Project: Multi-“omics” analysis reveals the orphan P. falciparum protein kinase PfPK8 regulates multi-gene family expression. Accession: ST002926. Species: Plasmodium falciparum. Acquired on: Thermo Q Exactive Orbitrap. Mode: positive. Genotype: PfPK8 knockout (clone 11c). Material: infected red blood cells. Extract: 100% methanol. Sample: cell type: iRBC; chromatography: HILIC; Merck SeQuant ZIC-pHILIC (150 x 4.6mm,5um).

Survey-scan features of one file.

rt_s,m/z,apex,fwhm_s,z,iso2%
771,342.129,3.2e5,10,-,-
771,493.214,1.7e5,7,-,-
771,350.120,1.5e5,6,-,-
771,475.215,1.4e5,11,-,-
771,531.204,1.3e5,11,-,-
772,231.098,1.3e6,55,-,-
772,348.070,1.2e6,44,1,-
772,247.093,1.1e6,12,1,-
772,360.140,1.0e6,10,1,-
772,123.044,9.9e5,12,-,-
772,178.071,9.2e5,10,1,-
772,147.044,6.7e5,11,1,-
772,340.225,3.3e5,15,-,-
772,100.112,2.2e5,18,-,-
772,669.179,2.0e5,10,1,47
772,110.071,1.7e5,14,-,-
773,277.103,8.0e5,25,-,-
773,274.092,6.8e5,9,1,-
773,395.177,6.8e5,10,1,-
773,226.045,3.9e5,14,-,-
773,265.085,3.8e5,12,-,-
773,134.045,3.1e5,11,-,-
773,247.129,2.4e5,14,-,-
773,204.098,2.1e5,16,-,-
773,302.565,1.4e5,11,-,-
774,340.315,1.3e5,10,-,-
775,182.098,9.9e5,10,1,-
775,182.060,6.5e5,5,-,-
775,119.049,4.7e5,12,-,-
775,340.205,3.1e5,16,-,-
775,292.103,2.8e5,12,-,-
775,327.172,1.8e5,12,-,-
775,340.805,1.6e5,11,-,-
775,334.260,1.6e5,8,-,-
775,453.411,1.4e5,18,-,-
775,352.117,1.3e5,13,-,-
775,786.599,1.3e5,8,-,-
776,559.224,7.2e5,8,-,-
776,385.137,3.6e5,9,1,-
776,473.176,3.2e5,8,-,-
